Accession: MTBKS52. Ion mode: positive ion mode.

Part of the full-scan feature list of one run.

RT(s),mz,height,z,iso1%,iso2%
278,554.221,5.9e1,-,-,-
278,767.162,2.2e1,-,-,-
278,591.120,2.2e1,-,-,-
279,233.083,7.9e1,-,-,-
279,370.132,1.8e1,-,-,-
279,137.062,4.7e1,-,-,-
279,521.194,4.4e1,-,-,-
280,358.137,8.5e1,-,-,-
280,539.233,5.4e1,-,-,-
280,141.961,3.4e1,-,-,-
281,165.054,8.3e1,-,-,-
281,303.051,6.5e1,-,-,-
281,289.990,5.7e1,-,-,-
281,148.052,5.4e1,-,-,-
281,112.018,1.8e1,-,-,-
282,540.234,6.9e1,-,-,-
282,313.140,4.5e1,-,-,-
282,545.201,3.6e1,-,-,-
283,263.092,4.9e1,-,-,-
283,445.109,2.4e1,-,-,-
283,129.130,1.9e1,-,-,-
284,533.194,2.9e1,-,-,-
284,626.171,2.3e1,-,-,-
284,374.144,1.7e1,-,-,-
285,186.956,4.2e1,-,-,-
285,316.044,3.2e1,-,-,-
285,699.059,2.9e1,-,-,-
285,831.236,8.2e1,-,-,-
285,735.899,2.1e1,-,-,-
286,331.079,4.5e1,-,-,-
286,480.117,3.1e1,-,-,-
286,623.215,1.8e1,-,-,-
287,111.985,1.6e1,-,-,-
287,596.174,3.5e1,-,-,-
287,787.209,3.4e1,-,-,-
289,207.065,8.9e1,-,-,-
289,225.078,2.8e1,-,-,-
289,593.210,2.5e1,-,-,-
289,759.024,1.9e1,-,-,-
290,758.684,3.8e1,-,-,-
290,334.989,3.2e1,-,-,-
290,855.142,6.7e1,-,-,-
290,165.053,5.8e1,-,-,-
290,678.084,3.4e1,-,-,-
290,417.165,3.1e1,-,-,-
291,833.205,4.6e1,-,-,-
291,851.263,2.1e1,-,-,-
291,817.215,1.7e1,-,-,-
291,1624.361,3.9e1,-,-,-
291,1625.332,3.8e1,-,-,-
291,195.064,3.4e1,-,-,-
292,1572.435,9.0e1,1,57,-
292,1293.352,6.9e1,-,-,-
292,800.188,5.8e1,-,-,-
292,763.183,5.0e1,-,-,-
292,812.673,4.0e1,2,90,-
292,211.133,2.9e1,-,-,-
292,1513.404,1.8e1,-,-,-
293,1594.339,5.8e1,1,125,-
293,1543.430,5.1e1,-,-,-
293,809.168,3.0e1,-,-,-
293,798.661,2.8e1,-,-,-
293,413.065,3.8e1,-,-,-
293,649.093,3.2e1,-,-,-
293,782.664,2.8e1,2,78,-
293,799.174,2.7e1,-,-,-
293,786.191,2.3e1,-,-,-
294,648.068,3.6e1,-,-,-
294,433.114,1.7e1,-,-,-
294,946.307,1.7e1,-,-,-
295,525.149,2.4e1,-,-,-
295,128.949,3.7e1,-,-,-
296,463.120,6.9e1,-,-,-
296,729.501,1.9e1,-,-,-
297,113.964,5.9e1,-,-,-
297,389.137,4.3e1,-,-,-
297,712.251,3.1e1,-,-,-
297,596.171,2.6e1,-,-,-
298,567.173,7.4e1,-,-,-
298,182.190,6.2e1,-,-,-
298,579.155,4.3e1,-,-,-
298,393.206,2.6e1,-,-,-
299,724.098,4.1e1,-,-,-
299,110.017,1.7e1,-,-,-
299,693.166,5.4e1,-,-,-
299,578.160,3.4e1,-,-,-
299,407.174,1.9e1,-,-,-
299,336.187,1.8e1,-,-,-
301,510.230,6.0e1,-,-,-
301,112.014,2.1e1,-,-,-
301,209.156,4.8e1,-,-,-
301,437.140,2.9e1,-,-,-
301,546.113,2.8e1,-,-,-
302,209.153,7.1e1,-,-,-
302,141.959,4.2e1,-,-,-
302,493.134,6.8e1,-,-,-
302,701.169,3.6e1,-,-,-
303,331.083,6.1e1,-,-,-
303,540.236,3.3e1,-,-,-
303,341.138,3.4e1,-,-,-
303,739.367,1.8e1,2,61,-
304,113.967,5.7e1,-,-,-
304,589.196,5.2e1,-,-,-
304,559.172,2.8e1,1,51,-
304,494.132,1.6e1,-,-,-
304,131.086,2.9e1,-,-,-
304,111.984,1.7e1,-,-,-
306,113.963,5.2e1,-,-,-
306,599.142,2.3e1,-,-,-
306,177.057,4.3e1,-,-,-
306,478.114,2.1e1,-,-,-
307,627.192,5.2e1,-,-,-
307,177.053,4.1e1,-,-,-
307,169.980,1.6e1,-,-,-
307,130.966,7.0e1,-,-,-
307,598.241,2.0e1,-,-,-
308,595.163,8.0e1,-,-,-
308,744.209,3.3e1,-,-,-
308,763.171,3.0e1,-,-,-
308,552.237,1.8e1,-,-,-
308,787.207,7.3e1,1,51,25
309,393.198,2.9e1,-,-,-
309,795.200,1.8e1,-,-,-
309,113.967,6.2e1,-,-,-
309,141.962,4.2e1,-,-,-
309,771.710,2.1e1,-,-,-
311,111.020,3.7e1,-,-,-
311,145.927,1.7e1,-,-,-
312,433.108,3.2e1,-,-,-
313,115.965,1.7e1,-,-,-
313,509.141,2.5e1,-,-,-
313,402.248,2.2e1,-,-,-
314,393.186,7.1e1,-,-,-
314,191.142,5.3e1,-,-,-
314,743.231,2.6e1,-,-,-
314,416.264,2.5e1,-,-,-
314,105.034,4.5e1,-,-,-
314,351.071,3.5e1,-,-,-
315,123.046,4.1e1,-,-,-
315,263.971,6.9e1,-,-,-
316,891.181,3.2e1,-,-,-
316,163.040,2.6e1,-,-,-
316,186.954,2.7e1,-,-,-
317,1532.325,2.5e1,-,-,-
317,546.050,2.0e1,-,-,-
318,588.075,6.8e1,-,-,-
318,525.125,5.4e1,-,-,-
318,1530.287,4.8e1,-,-,-
318,1017.256,2.8e1,-,-,-
318,493.480,2.4e1,-,-,-
318,522.246,2.0e1,-,-,-
318,588.084,7.8e1,1,31,-
318,1007.227,4.4e1,-,-,-
318,401.165,2.9e1,-,-,-
319,829.184,6.9e1,-,-,-
319,757.185,5.6e1,-,-,-
319,494.702,2.9e1,-,-,-
319,592.060,5.7e1,-,-,-
319,999.232,2.0e1,-,-,-
320,214.181,6.0e1,-,-,-
320,351.074,5.7e1,-,-,-
320,469.049,3.9e1,-,-,-
320,508.120,3.6e1,-,-,-
320,169.974,1.6e1,-,-,-
321,209.153,4.3e1,-,-,-
321,424.119,3.2e1,-,-,-
321,133.103,8.6e1,-,-,-
321,402.248,3.9e1,-,-,-
321,141.960,3.5e1,-,-,-
322,845.203,3.5e1,-,-,-
322,772.221,1.8e1,-,-,-
322,112.016,1.9e1,-,-,-
323,520.231,4.9e1,-,-,-
324,835.260,4.9e1,-,-,-
324,837.269,2.6e1,-,-,-
324,867.267,2.6e1,-,-,-
325,111.983,2.5e1,-,-,-
326,128.950,5.4e1,-,-,-
327,775.201,3.5e1,-,-,-
327,149.024,1.9e1,-,-,-
328,491.120,3.8e1,-,-,-
328,186.958,4.0e1,-,-,-
329,509.137,2.9e1,1,45,-
329,845.215,2.3e1,-,-,-
330,772.211,2.3e1,-,-,-
330,115.965,1.9e1,-,-,-
330,890.567,1.6e1,-,-,-
331,141.959,4.5e1,-,-,-
332,714.197,6.0e1,-,-,-
332,771.217,5.4e1,-,-,-
332,514.140,3.6e1,-,-,-
332,964.279,3.1e1,-,-,-
332,736.230,3.1e1,-,-,-
332,177.057,2.3e1,-,-,-
332,772.197,2.1e1,-,-,-
332,711.200,4.2e1,1,39,-
332,790.132,2.4e1,-,-,-
332,787.213,1.7e1,-,-,-
333,671.203,6.4e1,-,-,-
333,761.213,2.7e1,-,-,-
333,737.219,2.1e1,-,-,-
333,609.273,2.0e1,-,-,-
333,715.188,5.4e1,-,-,-
334,802.219,5.4e1,-,-,-
334,451.211,2.1e1,-,-,-
334,717.215,1.9e1,-,-,-
334,557.163,6.0e1,-,-,-
334,742.243,3.2e1,-,-,-
337,156.965,1.9e1,-,-,-
337,100.507,1.6e1,-,-,-
337,741.222,4.4e1,-,-,-
337,111.983,2.0e1,-,-,-
338,186.957,4.5e1,-,-,-
339,720.230,5.0e1,-,-,-
339,890.817,1.9e1,-,-,-
339,744.241,2.5e1,-,-,-
341,589.150,2.0e1,-,-,-
341,771.243,8.2e1,-,-,-
341,111.981,1.8e1,-,-,-
342,141.962,5.2e1,-,-,-
343,741.199,3.2e1,-,-,-
343,739.184,2.8e1,-,-,-
343,145.928,2.0e1,-,-,-
343,773.256,8.0e1,-,-,-
343,671.205,2.0e1,-,-,-
344,169.975,1.8e1,-,-,-
344,236.172,1.8e1,-,-,-
345,285.172,2.8e1,-,-,-
345,492.128,1.7e1,-,-,-
345,456.241,2.3e1,-,-,-
346,128.953,6.0e1,-,-,-
347,331.084,7.4e1,-,-,-
348,847.208,2.2e1,-,-,-
348,330.077,3.5e1,-,-,-
348,111.986,2.0e1,-,-,-
350,186.954,4.1e1,-,-,-
350,429.159,2.4e1,-,-,-
351,890.342,1.9e1,-,-,-
351,760.212,2.4e1,-,-,-
352,113.964,7.3e1,-,-,-
352,210.022,2.4e1,-,-,-
352,186.960,3.8e1,-,-,-
353,115.964,2.0e1,-,-,-
353,139.037,6.0e1,-,-,-
353,112.015,2.7e1,-,-,-
354,329.984,7.3e1,-,-,-
354,831.231,5.6e1,-,-,-
354,110.019,1.8e1,-,-,-
354,237.957,7.4e1,-,-,-
354,121.028,3.8e1,-,-,-
355,233.985,3.2e1,-,-,-
355,250.990,1.8e1,-,-,-
356,1023.592,2.1e1,-,-,-
356,1469.672,2.2e1,-,-,-
357,358.145,2.2e1,-,-,-
358,745.210,2.8e1,-,-,-
359,687.199,2.7e1,-,-,-
360,186.959,5.5e1,-,-,-
360,115.965,1.7e1,-,-,-
362,469.113,5.7e1,-,-,-
362,631.167,4.2e1,-,-,-
364,631.154,3.8e1,-,-,-
364,660.203,3.6e1,-,-,-
364,112.018,2.5e1,-,-,-
364,186.958,4.6e1,-,-,-
365,775.208,4.7e1,-,-,-
366,110.019,2.0e1,-,-,-
366,331.081,4.9e1,-,-,-
367,1123.116,2.3e1,-,-,-
367,207.066,1.6e1,-,-,-
367,527.153,3.5e1,-,-,-
368,629.131,5.7e1,-,-,-
368,112.018,2.1e1,-,-,-
370,130.967,7.9e1,-,-,-
371,111.982,2.8e1,-,-,-
372,141.959,4.6e1,-,-,-
372,823.330,2.8e1,-,-,-
372,115.966,2.6e1,-,-,-
372,558.160,2.2e1,-,-,-
372,169.981,2.4e1,-,-,-
373,342.310,6.0e1,-,-,-
373,557.169,8.2e1,-,-,-
374,227.033,2.5e1,-,-,-
374,447.214,2.4e1,-,-,-
375,130.967,7.2e1,1,11,-
375,316.160,2.6e1,-,-,-
375,110.014,1.6e1,-,-,-
376,110.020,2.0e1,-,-,-
376,711.189,2.5e1,-,-,-
377,331.086,2.7e1,-,-,-
377,689.200,8.1e1,-,-,-
379,100.510,1.7e1,-,-,-
381,847.230,1.8e1,-,-,-
381,186.957,4.9e1,-,-,-
382,457.121,2.8e1,-,-,-
382,669.179,5.0e1,-,-,-
382,670.166,2.2e1,-,-,-
383,447.223,5.5e1,-,-,-
383,810.282,5.3e1,-,-,-
383,798.266,5.1e1,-,-,-
383,442.268,5.0e1,-,-,-
383,478.155,4.4e1,-,-,-
384,560.163,1.9e1,-,-,-
384,803.226,4.6e1,-,-,-
384,824.304,2.5e1,-,-,-
384,804.206,1.8e1,-,-,-
385,177.054,3.5e1,-,-,-
385,1579.438,4.6e1,-,-,-
385,817.196,3.2e1,-,-,-
385,115.964,2.1e1,-,-,-
386,778.224,6.4e1,-,-,-
386,556.156,5.3e1,-,-,-
386,1580.461,3.9e1,1,64,-
386,806.200,3.1e1,-,-,-
387,141.961,5.8e1,-,-,-
388,269.137,4.9e1,-,-,-
389,729.191,4.4e1,-,-,-
389,111.983,3.2e1,-,-,-
389,405.119,2.6e1,-,-,-
389,420.105,2.6e1,-,-,-
390,166.087,2.6e1,-,-,-
390,159.963,1.7e1,-,-,-
390,145.932,1.9e1,-,-,-
392,114.967,1.7e1,-,-,-
395,145.935,2.1e1,-,-,-
397,112.017,4.2e1,-,-,-
400,141.963,5.1e1,-,-,-
401,112.957,1.8e1,-,-,-
402,159.966,2.0e1,-,-,-
403,141.959,4.9e1,-,-,-
403,115.967,2.7e1,-,-,-
404,154.990,2.2e1,-,-,-
405,114.972,1.8e1,-,-,-
407,171.994,2.1e1,-,-,-
407,186.958,5.1e1,-,-,-
407,169.978,2.6e1,-,-,-
408,111.983,3.4e1,-,-,-
409,154.995,1.6e1,-,-,-
409,145.933,1.6e1,-,-,-
410,141.960,5.3e1,-,-,-
413,130.967,8.2e1,-,-,-
414,115.960,1.7e1,-,-,-
416,145.929,2.0e1,-,-,-
418,415.156,2.0e1,-,-,-
419,171.994,2.2e1,-,-,-
420,113.965,8.1e1,-,-,-
420,186.959,5.8e1,-,-,-
420,169.979,1.9e1,-,-,-
420,159.967,1.8e1,-,-,-
421,115.966,2.6e1,-,-,-
426,141.962,4.5e1,-,-,-
426,171.994,2.5e1,-,-,-
426,143.956,1.7e1,-,-,-
427,360.274,6.5e1,-,-,-
428,196.140,3.0e1,-,-,-
429,475.344,1.6e1,-,-,-
430,384.152,2.5e1,-,-,-
430,374.298,2.1e1,-,-,-
430,301.067,1.6e1,-,-,-
431,360.270,6.1e1,1,22,-
431,387.144,4.1e1,1,30,-
431,257.189,5.7e1,-,-,-
431,235.167,4.6e1,-,-,-
431,159.119,4.0e1,-,-,-
431,681.424,3.1e1,-,-,-
431,557.158,2.4e1,-,-,-
431,424.150,1.8e1,-,-,-
431,594.276,1.7e1,-,-,-
432,679.439,8.8e1,-,-,-
432,360.279,5.2e1,-,-,-
432,715.371,5.0e1,-,-,-
432,135.116,2.4e1,-,-,-
432,307.089,4.5e1,-,-,-
432,267.062,3.4e1,-,-,-
433,557.164,3.0e1,-,-,-
434,497.144,5.3e1,-,-,-
435,156.973,2.1e1,-,-,-
438,128.952,7.1e1,-,-,-
438,139.986,2.1e1,-,-,-
438,186.956,4.9e1,-,-,-
438,659.137,2.7e1,-,-,-
440,186.959,6.0e1,-,-,-
440,111.984,3.5e1,-,-,-
440,130.965,7.2e1,-,-,-
440,141.959,5.7e1,-,-,-
441,112.958,2.3e1,-,-,-
443,111.978,1.7e1,-,-,-
443,111.520,1.8e1,-,-,-
444,115.964,2.1e1,-,-,-
445,112.016,4.6e1,-,-,-
445,401.172,3.2e1,-,-,-
446,130.966,8.3e1,-,-,-
446,396.219,4.1e1,-,-,-
446,401.180,3.8e1,-,-,-
446,432.098,3.0e1,-,-,-
450,159.961,2.0e1,-,-,-
451,169.977,2.6e1,-,-,-
453,323.082,7.6e1,1,28,-
453,279.090,2.2e1,-,-,-
453,251.122,5.5e1,-,-,-
